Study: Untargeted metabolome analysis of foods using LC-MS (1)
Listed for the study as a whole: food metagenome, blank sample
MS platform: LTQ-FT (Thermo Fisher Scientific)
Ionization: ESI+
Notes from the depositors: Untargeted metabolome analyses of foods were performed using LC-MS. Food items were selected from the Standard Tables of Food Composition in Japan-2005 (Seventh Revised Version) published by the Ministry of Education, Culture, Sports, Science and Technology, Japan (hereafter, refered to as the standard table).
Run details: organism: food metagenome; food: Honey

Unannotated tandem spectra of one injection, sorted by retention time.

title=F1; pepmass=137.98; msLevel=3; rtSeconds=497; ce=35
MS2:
(109.959 999)|(125.368 794)

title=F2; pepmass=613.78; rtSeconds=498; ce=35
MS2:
(595.831 999)|(603.224 831)|(553.486 619)|(590.892 536)|(585.847 475)
(604.482 419)|(569.681 370)|(598.625 277)|(587.168 118)|(316.231 47)

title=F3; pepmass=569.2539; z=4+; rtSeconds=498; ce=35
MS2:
(1996.448 999)|(556.072 714)|(551.556 421)|(1976.370 415)|(1862.863 256)
(547.082 205)|(1970.913 187)|(560.490 174)|(552.623 165)|(555.161 146)
(1983.593 141)|(548.606 134)|(543.985 113)|(1912.933 112)|(1939.219 87)
(1929.480 86)|(524.722 85)|(515.660 84)

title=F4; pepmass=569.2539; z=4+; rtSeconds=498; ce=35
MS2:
(1974.498 999)|(1976.697 855)|(555.954 581)|(1983.974 244)|(551.361 217)
(1991.597 181)|(1937.351 148)|(544.040 120)|(1980.259 105)|(1950.714 97)
(1869.204 97)|(548.435 87)|(1860.555 80)|(1970.524 79)|(1993.708 71)
(1961.777 64)|(1988.517 57)|(1966.400 52)

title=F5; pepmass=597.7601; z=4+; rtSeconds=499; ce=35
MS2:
(1995.631 999)|(584.392 684)|(1977.377 578)|(1985.185 420)|(1999.046 204)
(576.770 190)|(1960.636 187)|(1914.758 182)|(1846.103 179)|(579.955 167)
(1993.972 161)|(1912.739 133)|(1934.019 129)|(588.824 111)|(587.282 98)
(1940.109 89)|(1884.815 86)|(585.141 79)

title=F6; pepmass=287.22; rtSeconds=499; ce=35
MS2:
(163.028 999)|(198.837 715)|(167.138 621)|(269.177 551)|(244.906 406)

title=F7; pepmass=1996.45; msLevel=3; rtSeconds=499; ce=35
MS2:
(1993.469 999)|(1944.458 618)|(1949.806 538)|(1893.005 490)|(1994.672 432)
(1927.055 286)|(1985.268 267)|(1924.349 260)|(1933.321 227)|(1955.564 149)
(1761.275 137)|(1983.898 125)|(1979.034 100)|(1842.386 93)|(1936.125 92)
(1945.471 83)|(1932.697 75)|(1954.544 73)

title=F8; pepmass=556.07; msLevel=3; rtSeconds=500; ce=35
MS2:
(542.416 999)|(510.859 772)|(547.019 721)|(535.387 380)|(534.408 249)
(549.229 203)|(273.868 116)|(463.481 99)|(547.849 54)

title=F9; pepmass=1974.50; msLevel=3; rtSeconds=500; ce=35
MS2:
(1890.257 999)|(1972.207 494)|(1868.163 388)|(1916.543 297)|(1794.146 247)
(1912.025 230)|(1949.500 183)|(1893.544 174)|(1967.343 140)|(1924.894 131)
(1932.288 119)|(1951.732 108)|(1946.133 96)|(1935.591 85)|(1859.153 79)
(1970.532 65)|(1896.876 65)|(1899.396 50)

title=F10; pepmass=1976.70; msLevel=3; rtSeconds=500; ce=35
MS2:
(1930.828 999)|(1960.246 592)|(1917.311 511)|(1944.028 394)|(1957.220 265)
(1899.742 179)|(1855.655 155)|(1941.517 137)|(1948.633 115)|(1927.510 80)
(1894.875 80)|(1954.372 61)|(1956.408 54)|(1962.452 43)|(1808.694 42)
(1936.701 34)|(1896.590 33)|(1970.486 32)

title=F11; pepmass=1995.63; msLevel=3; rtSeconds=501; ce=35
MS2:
(1680.279 999)|(1969.713 830)|(1897.785 626)|(1970.823 609)|(1987.738 539)
(1934.750 446)|(1919.879 418)|(1907.008 356)|(1963.719 338)|(1958.941 241)
(1944.409 206)|(1989.168 175)|(1995.653 169)|(1795.228 119)|(1895.017 111)
(1928.120 101)|(1850.936 90)|(1965.982 77)

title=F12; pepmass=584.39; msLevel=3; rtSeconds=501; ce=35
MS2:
(571.002 999)|(566.726 583)|(575.300 232)|(568.488 200)|(549.854 199)
(539.670 147)|(571.709 105)|(562.484 87)

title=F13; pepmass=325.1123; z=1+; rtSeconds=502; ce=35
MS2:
(269.263 999)|(268.185 672)|(288.872 551)|(271.149 179)|(258.272 83)
(259.122 65)|(307.010 60)|(162.917 56)|(252.938 40)|(144.969 33)
(246.797 25)

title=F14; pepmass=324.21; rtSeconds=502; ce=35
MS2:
(268.178 999)|(212.070 25)

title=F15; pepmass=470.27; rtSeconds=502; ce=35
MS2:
(434.308 999)|(452.453 754)|(232.131 421)|(455.896 348)|(308.199 281)
(451.680 249)|(332.247 198)|(291.229 139)|(350.305 134)|(461.216 128)
(398.354 125)|(458.301 112)|(356.238 97)|(446.501 91)|(416.393 86)
(314.267 74)|(381.071 67)|(445.536 65)

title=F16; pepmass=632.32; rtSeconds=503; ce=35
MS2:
(596.412 999)|(614.336 844)|(611.533 382)|(620.964 297)|(394.263 248)
(232.219 217)|(566.266 211)|(594.586 196)|(578.317 187)|(434.421 168)
(619.861 165)|(618.672 134)|(291.267 129)|(542.595 121)|(494.357 117)
(605.561 113)|(350.240 112)|(439.202 109)

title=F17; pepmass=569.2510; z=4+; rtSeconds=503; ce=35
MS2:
(1901.163 999)|(1976.701 500)|(556.105 361)|(1985.433 247)|(551.467 187)
(560.232 168)|(1972.951 113)|(1923.341 108)|(1974.023 94)|(558.978 89)
(1978.408 83)|(548.551 78)|(1975.303 77)|(1908.472 73)|(543.936 64)
(1968.349 62)|(1942.205 58)|(557.057 56)

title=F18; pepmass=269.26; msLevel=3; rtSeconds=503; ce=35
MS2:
(213.172 999)|(212.111 57)|(253.179 28)|(150.046 21)

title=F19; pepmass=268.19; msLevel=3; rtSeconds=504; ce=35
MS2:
(212.044 999)|(252.226 49)

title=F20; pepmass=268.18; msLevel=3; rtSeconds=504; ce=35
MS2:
(212.028 999)|(252.240 87)

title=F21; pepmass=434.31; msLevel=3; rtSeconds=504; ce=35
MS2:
(416.395 999)|(232.129 693)|(347.288 318)|(398.402 299)|(201.078 111)
(318.324 90)|(329.060 82)|(289.046 74)|(346.248 67)|(363.321 63)
(216.092 58)|(243.114 53)|(255.420 52)|(198.132 51)|(344.200 50)
(272.130 50)|(350.313 42)|(368.413 41)

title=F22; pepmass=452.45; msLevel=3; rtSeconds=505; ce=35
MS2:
(434.434 999)|(416.335 512)|(232.099 150)|(314.226 97)|(332.175 95)
(214.059 86)|(273.241 75)|(344.068 60)|(215.990 59)|(423.281 54)
(290.439 51)|(361.992 42)|(383.302 40)|(365.400 26)|(257.365 24)
(398.260 21)|(194.114 21)

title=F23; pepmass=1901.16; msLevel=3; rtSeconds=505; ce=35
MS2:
(1843.506 999)|(1870.572 380)|(1841.642 266)|(1876.925 253)|(1871.697 244)
(1888.518 125)|(1811.717 124)|(1720.244 74)|(1849.366 72)|(1855.225 66)
(1861.868 63)|(1892.245 59)|(1858.622 36)|(1795.350 32)|(1816.774 31)
(1895.914 26)|(1815.299 24)|(1683.278 22)

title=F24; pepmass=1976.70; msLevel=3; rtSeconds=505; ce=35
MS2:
(1901.033 999)|(1821.411 449)|(1881.071 303)|(1964.776 174)|(1880.343 145)
(1958.753 142)|(1830.970 121)|(1899.481 107)|(1959.901 100)|(1883.533 89)
(1929.309 80)|(1932.573 58)|(1873.770 49)|(1936.353 45)|(1871.875 44)
(1915.486 41)|(1833.801 35)|(1896.505 33)

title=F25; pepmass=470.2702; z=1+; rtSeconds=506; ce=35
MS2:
(452.306 999)|(434.254 942)|(232.087 445)|(332.230 260)|(416.367 168)
(350.361 156)|(291.303 136)|(308.299 119)|(234.189 96)|(314.276 79)
(344.334 74)|(216.171 68)|(457.987 64)|(214.202 53)|(398.338 45)
(347.277 44)|(362.243 43)|(380.303 37)

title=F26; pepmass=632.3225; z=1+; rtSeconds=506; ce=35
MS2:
(596.455 999)|(614.435 792)|(394.219 229)|(494.335 219)|(578.308 217)
(605.380 166)|(470.540 159)|(607.952 154)|(458.372 103)|(612.198 91)
(232.108 82)|(527.209 81)|(378.454 79)|(560.259 74)|(615.735 74)
(619.895 73)|(506.396 67)|(363.155 57)

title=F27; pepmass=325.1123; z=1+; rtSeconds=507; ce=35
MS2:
(268.172 999)|(269.178 583)|(289.033 247)|(271.077 96)|(307.098 57)
(316.326 37)|(162.863 36)|(313.234 29)|(144.854 25)|(259.031 22)
(213.076 22)

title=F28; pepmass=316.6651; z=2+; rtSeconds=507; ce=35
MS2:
(307.710 999)|(298.708 223)|(226.735 33)|(470.427 30)|(452.268 22)
(144.931 21)

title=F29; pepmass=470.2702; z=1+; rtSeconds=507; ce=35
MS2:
(453.275 999)|(435.360 848)|(233.093 205)|(232.100 182)|(417.375 156)
(457.676 156)|(332.385 150)|(309.309 122)|(452.215 115)|(333.331 111)
(434.342 102)|(292.219 97)|(234.061 68)|(216.253 61)|(381.310 60)
(345.346 54)|(213.977 51)|(351.272 47)

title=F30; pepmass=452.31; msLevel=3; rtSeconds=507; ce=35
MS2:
(434.332 999)|(416.279 409)|(232.200 225)|(214.183 163)|(273.270 132)
(398.395 103)|(234.269 92)|(423.501 66)|(314.373 56)|(344.373 53)
(332.057 48)|(362.289 43)|(291.453 36)|(219.158 35)|(202.108 34)
(216.012 34)|(381.463 33)|(430.554 31)

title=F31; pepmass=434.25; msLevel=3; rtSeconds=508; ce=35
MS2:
(416.368 999)|(232.216 909)|(347.343 514)|(318.302 386)|(201.146 221)
(398.386 175)|(344.201 128)|(289.009 117)|(365.321 99)|(386.251 88)
(329.289 83)|(216.165 72)|(214.106 72)|(185.058 71)|(229.162 71)
(198.347 66)|(320.134 57)|(234.271 52)

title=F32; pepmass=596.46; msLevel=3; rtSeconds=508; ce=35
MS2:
(560.534 999)|(509.348 968)|(394.385 886)|(506.275 819)|(578.392 786)
(318.361 749)|(416.084 561)|(542.673 473)|(525.512 384)|(257.193 355)
(213.970 315)|(470.122 308)|(415.412 244)|(363.232 244)|(233.982 207)
(338.462 162)|(398.400 153)|(243.233 123)

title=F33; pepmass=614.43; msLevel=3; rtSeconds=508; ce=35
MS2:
(596.461 999)|(578.440 679)|(394.095 259)|(452.302 173)|(600.843 172)
(601.988 153)|(416.519 113)|(214.200 104)|(434.525 100)|(469.249 95)
(203.114 89)|(542.471 88)|(329.292 84)|(336.237 79)|(378.059 77)
(575.529 73)|(515.348 70)|(509.468 67)

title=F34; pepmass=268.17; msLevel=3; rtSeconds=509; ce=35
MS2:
(212.029 999)|(252.182 71)

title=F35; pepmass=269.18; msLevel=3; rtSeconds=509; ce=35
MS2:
(213.151 999)|(212.023 275)|(253.059 66)|(167.124 35)|(166.031 32)

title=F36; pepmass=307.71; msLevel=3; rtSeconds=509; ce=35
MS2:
(298.689 999)|(289.737 134)|(217.666 65)|(226.655 56)|(280.779 52)
(144.946 32)|(271.696 31)|(265.719 22)|(274.649 21)

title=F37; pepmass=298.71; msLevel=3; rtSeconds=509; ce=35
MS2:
(289.757 999)|(217.740 474)|(280.663 185)|(238.722 125)|(265.652 119)
(229.926 100)|(262.791 97)|(194.186 94)|(208.794 79)|(144.928 74)
(241.087 71)|(271.760 59)|(176.225 51)|(190.158 46)|(231.932 32)
(294.739 28)|(184.548 26)

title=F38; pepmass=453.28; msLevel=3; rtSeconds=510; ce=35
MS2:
(435.328 999)|(417.273 395)|(434.556 189)|(232.011 184)|(444.049 158)
(333.351 78)|(274.300 76)|(214.191 73)|(233.094 72)|(216.270 67)
(215.324 62)|(381.353 58)|(348.435 52)|(309.173 44)|(436.326 42)
(314.384 39)|(345.339 38)|(255.318 36)

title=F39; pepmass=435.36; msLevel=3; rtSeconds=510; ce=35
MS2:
(417.396 999)|(232.204 686)|(233.087 578)|(399.361 443)|(319.414 354)
(348.284 222)|(381.378 205)|(201.947 199)|(375.011 182)|(347.190 175)
(345.541 155)|(198.326 147)|(200.776 133)|(364.336 110)|(330.317 108)
(260.264 86)|(273.324 82)|(344.509 77)

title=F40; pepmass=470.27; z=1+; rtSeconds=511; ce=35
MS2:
(434.280 999)|(452.299 868)|(232.148 427)|(332.344 331)|(416.306 188)
(308.297 155)|(350.265 139)|(291.275 135)|(344.227 131)|(234.170 90)
(398.264 89)|(216.143 68)|(314.173 58)|(380.373 46)|(362.359 41)
(272.305 39)|(347.222 32)|(214.260 31)

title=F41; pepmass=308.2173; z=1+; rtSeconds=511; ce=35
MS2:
(290.209 999)|(272.196 748)|(239.266 146)|(234.087 145)|(298.873 129)
(185.089 105)|(203.162 101)|(188.195 93)|(291.257 70)|(170.154 69)
(254.237 65)|(221.146 62)|(216.186 58)|(129.086 57)|(273.285 28)
(153.080 27)|(219.162 26)|(236.295 22)

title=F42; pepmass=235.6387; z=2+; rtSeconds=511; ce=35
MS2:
(226.591 999)|(217.630 155)|(178.988 58)|(308.260 49)|(290.319 30)

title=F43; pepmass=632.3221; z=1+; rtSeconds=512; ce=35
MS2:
(596.472 999)|(614.337 877)|(394.310 254)|(578.362 204)|(232.214 159)
(494.408 152)|(470.468 135)|(434.280 119)|(512.421 83)|(619.056 75)
(452.443 72)|(618.283 70)|(560.488 66)|(453.402 57)|(291.308 52)
(506.460 51)|(542.408 49)|(619.926 49)

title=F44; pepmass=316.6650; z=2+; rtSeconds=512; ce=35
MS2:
(307.695 999)|(298.708 200)|(226.685 43)|(470.413 35)|(452.384 35)
(235.695 21)

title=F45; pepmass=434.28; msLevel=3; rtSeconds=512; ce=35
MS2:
(232.154 999)|(416.377 747)|(398.367 384)|(318.372 282)|(347.333 265)
(289.336 167)|(201.192 137)|(329.360 127)|(344.366 105)|(363.062 96)
(314.256 96)|(216.256 93)|(243.141 85)|(365.243 85)|(198.133 81)
(380.343 74)|(346.267 71)|(328.278 70)

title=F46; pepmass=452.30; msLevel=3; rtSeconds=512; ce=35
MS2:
(434.291 999)|(416.363 350)|(232.114 200)|(332.314 93)|(216.136 87)
(214.169 85)|(314.212 68)|(381.440 64)|(273.209 53)|(383.364 47)
(365.180 47)|(234.171 42)|(353.258 39)|(398.371 36)|(435.257 34)
(380.555 31)|(404.445 30)|(362.367 30)

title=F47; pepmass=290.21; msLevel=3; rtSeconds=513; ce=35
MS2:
(272.135 999)|(273.277 732)|(261.247 530)|(254.352 142)|(221.229 126)
(215.796 101)|(205.053 62)|(203.245 55)|(236.207 52)|(191.285 38)
(216.480 33)|(280.953 28)|(200.014 27)|(253.744 27)|(110.015 27)
(247.261 26)|(210.262 25)|(198.160 23)

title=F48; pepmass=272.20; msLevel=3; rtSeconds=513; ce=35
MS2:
(185.135 999)|(203.104 526)|(254.244 330)|(201.044 160)|(182.220 122)
(155.139 76)|(184.118 58)|(255.217 53)|(126.826 47)|(97.939 36)
(224.071 30)|(167.012 29)|(206.150 26)

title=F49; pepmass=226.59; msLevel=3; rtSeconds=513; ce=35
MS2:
(217.615 999)|(208.692 64)|(176.170 42)

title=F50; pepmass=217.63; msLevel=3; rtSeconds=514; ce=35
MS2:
(208.689 999)|(176.096 622)|(151.538 100)|(145.556 62)|(157.570 62)
(190.558 46)|(199.561 42)|(178.025 31)|(158.194 30)|(204.278 20)

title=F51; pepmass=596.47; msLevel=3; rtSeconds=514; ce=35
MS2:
(435.890 999)|(275.384 943)|(560.479 795)|(491.372 464)|(419.320 388)
(215.937 351)

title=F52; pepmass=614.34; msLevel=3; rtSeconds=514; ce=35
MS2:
(596.433 999)|(578.421 686)|(569.740 289)|(452.334 240)|(602.408 222)
(232.220 167)|(538.417 126)|(470.482 125)|(434.253 113)|(398.444 109)
(430.444 101)|(482.660 95)|(387.224 79)|(234.094 75)|(190.182 74)
(290.437 68)|(396.507 67)|(471.462 67)

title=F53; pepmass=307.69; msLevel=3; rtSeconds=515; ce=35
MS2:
(298.708 999)|(289.704 188)|(217.686 60)|(226.505 60)|(280.720 45)
(265.752 39)|(144.994 28)

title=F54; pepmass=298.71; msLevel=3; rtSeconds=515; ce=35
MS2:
(289.689 999)|(217.666 420)|(265.670 410)|(280.771 273)|(176.116 192)
(271.734 120)|(144.925 85)|(229.685 78)|(214.127 71)|(262.794 62)
(208.677 59)|(280.170 50)|(274.802 50)|(236.790 34)|(259.443 34)
(184.531 33)|(250.830 33)|(235.705 32)

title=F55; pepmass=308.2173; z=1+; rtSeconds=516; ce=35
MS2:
(290.205 999)|(272.176 758)|(234.154 191)|(239.259 168)|(203.180 158)
(188.150 134)|(185.099 128)|(254.174 98)|(216.082 82)|(170.082 80)
(298.828 68)|(221.198 66)|(291.324 65)|(129.063 55)|(146.180 41)
(273.245 36)|(155.114 32)|(219.164 28)

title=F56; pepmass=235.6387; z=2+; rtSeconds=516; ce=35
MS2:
(226.563 999)|(217.612 154)|(179.120 30)|(290.186 25)|(308.305 22)

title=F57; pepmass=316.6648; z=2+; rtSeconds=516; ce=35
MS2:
(307.702 999)|(298.707 228)|(470.460 47)|(226.680 44)|(452.349 37)

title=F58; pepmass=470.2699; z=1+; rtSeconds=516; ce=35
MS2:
(434.307 999)|(452.344 941)|(435.394 854)|(453.336 800)|(232.163 618)
(332.239 411)|(350.261 264)|(233.111 249)|(333.347 230)|(291.280 207)
(416.299 191)|(308.229 183)|(234.126 162)|(417.351 157)|(351.323 144)
(344.304 100)|(309.360 89)|(345.259 85)

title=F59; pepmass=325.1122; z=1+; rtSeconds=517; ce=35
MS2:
(268.125 999)|(269.158 519)|(289.040 251)|(270.927 75)|(307.069 38)
(258.846 35)|(162.921 35)|(212.202 26)|(316.203 24)|(253.031 24)

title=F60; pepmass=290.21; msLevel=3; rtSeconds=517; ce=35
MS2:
(272.174 999)|(273.279 647)|(261.207 472)|(221.198 210)|(254.185 136)
(203.142 91)|(216.179 51)|(191.061 44)|(247.340 42)|(218.707 34)
(185.132 34)|(170.098 31)|(200.753 26)|(129.153 23)|(224.131 23)
